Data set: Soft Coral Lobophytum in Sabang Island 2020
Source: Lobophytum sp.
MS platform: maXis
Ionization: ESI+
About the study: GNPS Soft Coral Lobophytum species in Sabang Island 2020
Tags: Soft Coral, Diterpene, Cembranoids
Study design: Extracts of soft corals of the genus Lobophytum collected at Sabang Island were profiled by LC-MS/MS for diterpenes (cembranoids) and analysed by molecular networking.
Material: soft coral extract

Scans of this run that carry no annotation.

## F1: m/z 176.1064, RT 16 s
mz = [70.0297,71.0128,82.0311,83.0381,84.0450,84.9946,87.0334,93.0236,96.0486,98.0646,102.0575,114.0619,115.0644,117.0251,121.9149,127.0341,128.0795,142.0610,143.0681,173.9949,174.0900,176.1050];
I = [3,4,6,13,4,29,4,3,5,12,3,23,3,7,3,7,20,14,3,3,100,35];

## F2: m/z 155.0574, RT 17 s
mz = [68.0121,95.0283,109.0460,110.0534,111.0590,137.0449,155.0577];
I = [3,19,100,58,7,10,37];

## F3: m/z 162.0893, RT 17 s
mz = [58.0289,59.0092,60.9908,70.0297,84.0476,84.9256,84.9960,86.0274,88.0423,96.0481,101.0271,102.0597,102.9776,103.0094,103.0635,116.0788,128.0791,130.0608,137.0153,147.0432,160.0750,162.0892];
I = [1,1,2,2,1,1,3,2,1,2,2,16,1,2,3,7,2,1,1,1,2,100];

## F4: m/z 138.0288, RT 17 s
mz = [65.0012,66.0047,77.9985,79.0068,80.0125,92.0165,93.0246,94.0061,94.0326,95.0362,96.0131,105.0149,105.9985,110.0066,110.0305,119.0048,125.0201,136.0145,138.0288];
I = [2,2,21,7,2,34,18,3,60,7,13,1,1,2,17,4,5,2,100];

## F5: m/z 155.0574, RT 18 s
mz = [68.0127,95.0282,109.0460,110.0533,111.0592,137.0449,155.0574];
I = [3,20,100,61,10,7,44];

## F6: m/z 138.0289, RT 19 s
mz = [65.0008,65.9997,77.9986,78.9819,79.0070,92.0169,93.0006,93.0246,94.0079,94.0324,95.0172,95.0368,96.0122,97.0152,110.0074,110.0300,119.0057,122.0702,125.0204,136.0126,138.0285];
I = [2,2,22,2,11,52,1,19,2,61,2,6,17,2,2,18,3,1,2,4,100];

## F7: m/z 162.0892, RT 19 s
mz = [60.9919,84.9945,91.0250,102.0599,103.0085,105.0397,114.0605,115.0246,116.0801,117.0297,128.0769,132.9460,142.0369,143.0462,144.0551,145.0587,155.0329,160.0726,162.0892];
I = [2,3,3,19,3,3,2,3,4,7,4,2,4,17,45,8,4,3,100];

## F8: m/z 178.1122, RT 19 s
mz = [84.9951,100.9905,105.0408,110.0310,117.0262,119.0592,119.9663,120.0527,121.0624,135.0041,135.0257,135.0687,136.9705,137.0813,138.0880,146.9981,176.1066,178.1123];
I = [11,5,7,4,4,4,3,11,9,4,5,10,4,8,3,4,12,100];

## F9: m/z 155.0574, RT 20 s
mz = [68.0112,95.0285,109.0458,110.0538,111.0590,137.0451,155.0574];
I = [3,22,100,56,9,10,43];

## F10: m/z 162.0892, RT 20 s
mz = [79.0208,84.9941,91.0212,102.0611,102.9918,103.0066,105.0397,115.0253,116.0760,117.0284,118.9862,132.0567,140.9975,144.0560,146.0743,155.0380,160.0740,162.0882];
I = [3,3,5,11,3,3,3,7,3,3,3,3,4,8,3,4,3,100];

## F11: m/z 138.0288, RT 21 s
mz = [65.0020,65.0338,66.0008,77.9985,78.9867,79.0061,92.0165,93.0241,94.0063,94.0324,95.0316,96.0128,97.0149,110.0054,110.0299,119.0062,125.0196,136.0134,138.0287];
I = [6,2,2,14,5,6,37,22,2,63,2,10,2,3,16,4,5,3,100];

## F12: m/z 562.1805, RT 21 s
mz = [162.0330,164.0474,165.0502,172.0155,175.0183,176.0486,177.0556,178.0598,190.0302,194.0633,204.0444,217.0429,219.0637,325.1088,326.1137,339.0862,352.0771,353.1039,371.1164,380.1190,381.1000,382.1049];
I = [27,64,8,6,7,27,20,5,9,5,5,5,6,46,12,11,12,24,5,8,100,28];

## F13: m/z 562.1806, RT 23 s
mz = [153.0284,155.0576,162.0312,164.0479,165.0487,172.0182,175.0150,176.0490,177.0567,190.0309,194.0616,325.1085,326.1138,340.0919,352.0752,353.1022,354.1089,380.1160,381.1010,382.1047,383.1069,562.1769];
I = [4,5,23,53,5,6,4,26,18,4,6,38,14,3,11,28,3,4,100,25,3,6];

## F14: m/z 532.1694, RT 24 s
mz = [118.0377,146.0349,162.0316,163.0358,164.0475,165.0502,172.0165,175.0174,176.0484,177.0564,190.0287,217.0435,219.0619,231.0595,325.1067,326.1138,341.1028,352.0712,353.1042,381.1009,382.1018,532.1686];
I = [4,6,33,5,100,9,5,4,18,13,6,2,3,3,20,4,3,6,11,27,8,9];

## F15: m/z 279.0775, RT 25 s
mz = [65.0008,92.0169,93.0227,95.0284,107.0296,108.0142,109.0176,110.0304,122.0431,123.0513,124.0589,125.0437,125.0621,155.9875,156.9916,186.0121,204.0245,205.0273,206.0235,213.0943,279.0787];
I = [2,31,4,6,2,58,4,3,8,5,100,3,5,46,3,39,52,3,2,22,12];

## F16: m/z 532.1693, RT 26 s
mz = [118.0378,146.0353,147.0186,148.0262,155.0580,162.0316,164.0475,165.0508,175.0163,176.0484,177.0575,178.0635,190.0278,217.0432,325.1087,341.1034,352.0728,353.1024,354.1015,381.1010,382.1051,532.1711];
I = [4,10,4,5,4,34,100,11,4,15,10,5,9,7,22,5,4,13,4,25,10,7];

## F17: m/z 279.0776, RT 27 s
mz = [65.0011,80.0163,92.0169,93.0226,95.0284,108.0140,109.0174,110.0307,122.0430,123.0510,124.0590,125.0436,125.0616,155.9874,156.9904,157.9845,186.0121,187.0164,204.0242,205.0281,213.0954,279.0773];
I = [3,2,33,3,6,59,4,3,10,3,100,3,6,44,3,2,30,3,46,3,19,12];

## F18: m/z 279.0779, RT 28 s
mz = [91.0214,92.0169,93.0233,95.0284,107.0296,108.0143,109.0175,110.0296,122.0427,124.0590,125.0431,125.0607,155.9875,157.0800,157.9842,186.0133,204.0245,205.0250,206.0199,213.0951,217.0541,279.0768];
I = [5,30,4,7,4,55,4,4,17,100,7,12,44,3,3,28,56,4,4,22,3,9];

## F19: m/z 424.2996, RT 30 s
mz = [95.0161,119.0591,133.0727,135.0531,145.0749,147.0560,149.0724,157.0762,161.0723,173.1108,201.1106,207.0783,225.1014,391.1655,392.2718,393.1821,405.1780,406.2004,421.1747,422.2061,422.2512,424.2993];
I = [6,5,5,5,5,5,6,4,9,4,5,5,5,5,5,4,8,6,5,7,11,100];

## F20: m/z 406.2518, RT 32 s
mz = [105.0375,119.0572,123.0513,143.0609,145.0771,149.0313,151.0507,159.0570,161.0715,163.0513,163.0890,181.1004,201.0699,263.1167,343.1831,361.1877,362.1944,373.1525,387.1689,389.1819,404.1679,404.2332];
I = [98,61,69,72,89,80,75,73,61,92,88,67,74,73,76,71,62,66,100,92,88,75];

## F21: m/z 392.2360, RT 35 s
mz = [119.0568,131.0591,133.0367,145.0753,147.0554,157.0769,159.0566,159.0928,161.0727,162.0450,163.0514,164.0239,175.0536,187.0916,215.0881,234.1329,332.2097,346.1911,347.1962,360.2079,390.1911,392.2373];
I = [19,11,13,11,18,10,9,11,11,16,11,16,26,10,14,11,22,100,14,13,10,19];

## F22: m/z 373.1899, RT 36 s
mz = [93.0375,99.0126,107.0558,109.0342,119.0563,135.0560,143.0584,145.0795,148.9944,159.0556,169.0804,175.0513,177.0749,189.0678,201.1054,203.0473,207.0784,213.0774,249.1304,371.1748,371.2096,373.1908];
I = [7,5,6,5,6,8,9,5,5,6,6,5,5,10,5,5,5,6,9,19,13,100];

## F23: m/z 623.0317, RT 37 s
mz = [125.9643,269.9224,287.9337,289.9314,331.9424,351.9520,353.9463,373.9565,393.9642,413.9700,415.9667,455.9835,457.9798,475.9889,477.9853,540.0038,541.0074,558.0153,623.0308];
I = [3,4,3,4,8,6,4,4,17,11,8,15,4,18,32,75,7,25,100];

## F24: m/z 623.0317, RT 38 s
mz = [269.9227,289.9303,331.9428,351.9506,393.9647,413.9707,415.9669,455.9825,457.9798,475.9891,477.9857,478.9812,540.0042,541.0061,558.0151,623.0319];
I = [3,5,8,4,14,11,10,14,4,15,30,4,78,9,24,100];

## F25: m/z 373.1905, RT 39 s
mz = [95.0533,105.0395,109.0341,119.0543,121.0707,131.0560,133.0724,134.0780,147.0561,157.0762,161.0755,163.0518,165.0674,169.0781,173.0725,185.1190,199.0944,203.0843,357.1526,371.1719,371.2131,373.1908];
I = [8,7,6,6,7,7,7,5,6,17,8,9,6,9,6,7,6,6,12,24,15,100];

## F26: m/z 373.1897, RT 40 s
mz = [119.0584,121.0377,123.0165,137.0689,145.0387,145.0762,149.0308,161.0732,171.0971,177.0719,191.0838,193.0803,213.1098,215.0860,233.0639,259.1174,355.1414,356.2125,357.1544,358.1900,371.1749,373.1909];
I = [4,8,4,5,5,6,5,6,5,5,4,5,5,4,5,4,4,4,10,5,27,100];

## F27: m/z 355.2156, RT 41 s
mz = [93.0366,95.0175,105.0366,109.0348,119.0582,121.0373,121.0707,131.0585,135.0543,139.0857,143.0590,145.0762,147.0560,149.0710,161.0721,165.0668,171.0950,209.1009,273.1321,353.1635,353.1996,355.2156];
I = [10,11,13,13,14,16,10,13,15,12,13,12,11,14,11,11,21,10,12,10,18,100];

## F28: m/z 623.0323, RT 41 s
mz = [289.9308,331.9427,351.9507,393.9629,413.9695,415.9670,455.9828,457.9782,475.9895,477.9856,478.9866,540.0042,541.0070,558.0158,623.0306];
I = [5,8,6,16,11,13,15,5,17,30,4,81,10,27,100];

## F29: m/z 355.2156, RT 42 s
mz = [91.0223,93.0378,107.0540,121.0368,131.0611,135.0544,137.0694,139.0848,147.0544,147.0921,149.0703,151.0863,153.0678,157.0777,167.0798,175.0912,195.0832,245.1401,249.1303,273.1342,353.1994,355.2154];
I = [6,10,7,12,6,12,9,7,8,10,13,6,10,8,7,14,7,6,10,7,9,100];

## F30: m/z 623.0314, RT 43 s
mz = [289.9309,331.9424,351.9515,393.9626,413.9701,415.9656,455.9836,457.9787,475.9892,477.9852,478.9828,540.0034,541.0059,558.0150,623.0312];
I = [4,9,8,18,10,10,17,4,16,30,4,77,10,25,100];

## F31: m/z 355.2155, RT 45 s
mz = [95.0546,105.0396,107.0557,119.0580,121.0712,123.0514,125.0324,131.0586,135.0544,137.0662,147.0547,149.0709,151.0514,155.0620,159.0928,161.0743,167.0857,173.1109,175.0906,297.1428,353.1934,355.2137];
I = [10,22,15,11,14,11,9,11,15,12,10,10,11,16,11,12,10,10,15,10,15,100];

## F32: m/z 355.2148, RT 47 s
mz = [105.0399,107.0547,109.0370,111.0537,121.0714,135.0576,135.0926,137.0351,143.0634,145.0766,149.0734,153.0647,157.0741,159.0916,161.0717,165.0689,173.0744,177.0718,245.1358,255.1205,353.1996,355.2141];
I = [20,10,11,9,12,11,10,9,9,21,11,9,10,11,9,10,9,9,9,10,14,100];

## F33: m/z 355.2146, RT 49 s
mz = [95.0538,97.0333,105.0393,109.0346,109.0710,111.0509,119.0589,121.0387,121.0715,123.0513,131.0590,143.0608,145.0752,147.0549,151.0876,153.0669,159.0565,161.0729,171.0945,175.0880,245.1356,355.2141];
I = [11,7,11,15,8,15,8,7,12,9,7,8,19,9,7,15,9,13,7,8,9,100];

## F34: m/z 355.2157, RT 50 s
mz = [81.0350,93.0373,97.0365,105.0380,107.0562,121.0367,121.0718,123.0522,130.0444,131.0564,133.0731,143.0583,145.0756,149.0739,159.0568,161.0699,173.1122,187.0870,194.0926,213.1155,353.1943,355.2146];
I = [8,9,6,9,14,6,5,9,5,9,10,6,9,6,8,8,6,6,7,6,8,100];

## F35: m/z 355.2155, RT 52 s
mz = [109.0324,121.0400,123.0508,131.0579,133.0437,133.0750,135.0533,135.0899,145.0683,147.0526,151.0486,153.0658,159.0931,163.0536,163.0912,165.0688,169.0765,173.1099,177.0719,203.1255,353.2108,355.2150];
I = [6,5,7,7,7,6,8,5,5,6,5,10,7,6,9,5,6,5,5,5,6,100];

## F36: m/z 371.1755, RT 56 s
mz = [105.0388,119.0574,121.0721,123.0537,131.0572,143.0580,145.0752,147.0576,149.0702,157.0761,163.0531,171.0954,173.0749,185.1150,189.0673,311.1893,313.1259,315.1455,356.2521,369.1653,369.1974,371.1768];
I = [11,15,9,10,9,9,11,8,8,10,14,9,14,8,11,8,10,12,8,8,17,100];

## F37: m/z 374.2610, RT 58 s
mz = [105.0391,107.0556,119.0564,121.0369,131.0583,133.0738,145.0749,147.0903,149.0724,155.0609,157.0763,159.0914,163.0518,169.0798,173.0739,173.1100,175.0532,177.0701,213.1115,311.1870,356.2492,374.2604];
I = [5,3,3,5,3,3,6,3,3,3,4,3,4,3,4,3,3,4,4,3,6,100];

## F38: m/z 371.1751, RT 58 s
mz = [93.0368,105.0393,107.0545,109.0330,119.0558,121.0741,131.0591,135.0536,145.0772,149.0717,157.0793,159.0580,159.0939,161.0699,166.0619,173.0751,175.0904,183.0985,213.1145,369.1608,369.1950,371.1752];
I = [24,18,16,15,13,15,20,16,22,15,16,15,14,16,16,22,17,13,13,16,22,100];

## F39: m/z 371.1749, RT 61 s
mz = [105.0387,107.0206,119.0565,131.0586,133.0750,145.0750,147.0917,149.0728,151.0908,159.0581,175.0912,177.0712,187.0922,189.0683,209.1122,315.1465,343.1737,355.1762,369.1610,369.1950,369.2242,371.1743];
I = [11,4,7,7,7,13,10,6,4,5,5,6,5,5,6,5,6,5,5,6,5,100];

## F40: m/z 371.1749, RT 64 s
mz = [105.0408,119.0595,121.0745,135.0532,145.0749,149.0337,149.0692,159.0585,159.0928,173.0733,175.0536,175.0891,181.0674,185.0779,203.0434,207.0821,221.0999,247.1141,297.1361,355.1765,369.1612,371.1738];
I = [3,4,3,3,4,3,4,3,3,4,5,4,3,3,3,5,6,3,3,3,6,100];

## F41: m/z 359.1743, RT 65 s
mz = [105.0385,119.0561,121.0739,133.0753,145.0744,146.0486,147.0934,155.0625,157.0769,159.0930,171.0924,173.1085,183.0943,185.1107,187.0915,197.1128,199.0941,217.0680,227.1238,281.1808,357.1979,359.1742];
I = [7,12,7,10,10,5,5,6,10,9,10,9,8,6,7,11,5,6,6,5,26,100];

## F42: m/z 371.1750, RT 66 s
mz = [107.0571,109.0356,109.0713,119.0583,123.0535,131.0568,135.0535,137.0709,139.0503,145.0776,147.0566,149.0692,153.0687,163.0523,175.0889,215.1254,227.1260,259.1151,355.1835,369.1600,369.1929,371.1736];
I = [3,3,3,4,3,4,3,3,3,3,4,3,2,4,5,2,3,3,3,5,3,100];

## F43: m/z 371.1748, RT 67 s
mz = [84.9935,95.0534,107.0543,125.0706,133.0759,135.0537,145.0714,147.0582,161.0716,163.0524,170.0923,173.0750,175.0539,175.0911,189.0681,199.0896,199.1260,259.1171,343.1782,355.1776,369.1985,371.1746];
I = [3,4,3,5,3,4,3,3,4,6,3,3,2,5,3,4,3,3,4,4,6,100];

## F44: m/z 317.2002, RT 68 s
mz = [93.0378,105.0387,107.0556,119.0570,121.0718,131.0582,133.0741,135.0539,143.0597,145.0755,147.0554,147.0924,149.0718,157.0766,159.0938,161.0730,163.0874,169.0786,171.0938,175.0897,183.0951,185.1110];
I = [60,83,67,100,36,43,67,42,54,78,40,34,45,47,51,62,41,50,35,89,36,38];

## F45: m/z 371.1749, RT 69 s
mz = [105.0385,109.0362,119.0565,133.0752,147.0923,151.0514,157.0795,159.0560,159.0904,161.0717,171.0945,177.0672,185.1074,189.0691,195.0957,259.1170,353.1608,355.1783,369.1621,369.1989,369.2333,371.1751];
I = [10,6,4,6,8,4,8,5,6,7,4,4,4,5,4,5,4,5,5,11,5,100];

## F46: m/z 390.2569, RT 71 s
mz = [107.0546,133.0747,163.0519,173.0756,175.0517,177.0696,183.0963,187.0910,189.0731,219.0791,233.0639,289.1285,315.1425,317.1590,319.1403,327.1826,357.1604,371.1743,373.1945,387.1661,388.1764,390.2559];
I = [18,19,21,17,37,27,18,19,20,22,17,20,18,18,22,27,33,51,28,22,54,100];

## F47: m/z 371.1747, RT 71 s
mz = [93.0358,107.0548,119.0576,133.0748,135.0555,145.0753,149.0746,157.0798,159.0539,159.0950,161.0740,163.0524,166.0628,171.0974,173.1111,177.0697,181.0785,245.0985,355.1793,369.1565,369.1965,371.1748];
I = [4,5,5,7,4,4,4,4,4,5,5,4,5,4,5,5,5,4,5,5,6,100];

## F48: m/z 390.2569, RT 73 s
mz = [105.0401,119.0570,121.0378,133.0738,145.0766,147.0534,149.0699,159.0920,163.0520,175.0514,177.0690,189.0678,205.0628,213.1097,219.0819,259.1150,315.1488,317.1581,357.1581,371.1763,373.1895,390.2547];
I = [20,29,24,24,42,21,23,32,43,32,36,23,40,23,57,21,21,24,58,33,46,100];

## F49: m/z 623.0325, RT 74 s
mz = [287.9334,289.9320,331.9428,351.9515,393.9639,413.9709,415.9648,455.9828,457.9763,475.9914,477.9854,540.0047,541.0073,558.0157,623.0316];
I = [4,4,7,6,17,11,10,14,4,17,30,74,8,23,100];

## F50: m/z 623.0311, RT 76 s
mz = [289.9316,331.9420,351.9490,353.9453,393.9636,395.9599,413.9706,415.9664,455.9822,457.9788,475.9895,477.9857,478.9867,540.0052,541.0093,558.0154,623.0316];
I = [5,8,5,4,17,4,9,12,16,5,18,31,5,86,10,27,100];

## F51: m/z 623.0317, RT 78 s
mz = [289.9310,331.9430,351.9496,373.9553,393.9633,413.9707,415.9659,455.9811,457.9783,475.9898,477.9860,540.0043,541.0074,558.0140,623.0318];
I = [5,7,6,4,16,10,10,16,4,19,27,73,9,26,100];

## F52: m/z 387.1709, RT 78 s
mz = [160.9966,161.0356,175.0517,177.0710,187.0521,197.0712,205.0654,219.0820,249.1296,259.1136,325.1690,325.2029,341.1228,341.1682,355.1437,355.1777,357.1581,369.1551,370.1673,371.1780,385.1517,387.1707];
I = [5,5,5,5,13,5,7,8,11,6,5,11,15,6,18,7,13,6,7,9,10,100];

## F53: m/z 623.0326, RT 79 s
mz = [289.9304,331.9434,351.9516,353.9481,393.9630,413.9708,415.9665,455.9825,457.9781,475.9908,477.9854,478.9863,540.0037,541.0090,558.0153,623.0322];
I = [5,7,7,4,15,10,8,13,5,18,29,4,76,7,22,100];

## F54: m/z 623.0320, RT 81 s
mz = [289.9322,331.9430,351.9517,353.9480,393.9640,413.9700,415.9669,455.9815,457.9792,475.9904,477.9856,540.0037,541.0051,558.0145,623.0319];
I = [4,8,7,4,15,10,9,14,5,16,28,80,9,27,100];

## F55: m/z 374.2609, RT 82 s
mz = [93.0371,105.0394,107.0542,119.0556,121.0333,131.0566,135.0521,143.0606,157.0768,159.0945,173.0742,175.0903,177.0672,183.0974,189.0652,195.0989,203.0480,217.0674,259.1170,357.1553,372.1792,374.2595];
I = [23,21,21,22,20,25,18,19,20,23,23,23,27,18,22,19,21,27,25,20,33,100];

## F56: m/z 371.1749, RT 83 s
mz = [84.9937,95.0528,100.9395,105.0373,107.0546,119.0574,123.0529,131.0560,133.0729,143.0596,145.0779,147.0935,148.0614,179.0887,183.0999,211.1238,247.9165,353.1625,355.1788,369.1558,369.1915,371.1757];
I = [7,5,5,6,5,5,10,10,7,9,13,6,5,5,5,4,6,5,11,6,7,100];

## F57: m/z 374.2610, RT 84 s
mz = [95.0165,95.0528,105.0382,107.0553,117.0418,119.0568,133.0726,143.0592,145.0771,147.0909,149.0714,155.0635,159.0564,161.0740,163.0497,171.0604,247.1156,315.1446,355.1822,359.1755,372.1754,374.2612];
I = [29,24,39,48,29,35,28,24,31,27,42,31,37,36,32,24,83,26,32,28,100,94];

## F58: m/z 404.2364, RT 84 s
mz = [84.0469,107.0554,131.0574,135.0549,159.0941,161.0750,163.0506,171.0943,175.0520,177.0670,193.0886,205.0913,233.0958,271.0816,340.2147,358.2285,359.1744,359.2295,371.1384,373.1528,387.1695,402.1875];
I = [4,4,4,5,5,4,5,4,6,4,4,8,4,13,5,100,6,17,6,8,6,5];

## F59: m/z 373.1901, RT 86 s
mz = [91.0232,105.0379,107.0538,123.0520,133.0753,135.0527,149.0714,161.0756,163.0503,169.0812,197.1129,203.0437,217.0669,233.0996,247.1160,257.1032,259.1228,315.1815,343.1440,355.1753,371.1729,373.1905];
I = [4,6,3,4,3,5,3,4,3,5,3,3,5,18,28,3,3,5,6,5,53,100];

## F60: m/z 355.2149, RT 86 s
mz = [99.0137,105.0401,107.0560,109.0339,133.0750,135.0537,145.0749,147.0506,153.0644,157.0795,158.0807,163.0883,173.1127,175.0884,177.0748,187.1238,191.0825,201.1050,317.1995,353.1554,353.1969,355.2158];
I = [6,11,6,9,10,11,10,4,6,6,4,6,5,5,8,4,6,7,4,5,13,100];
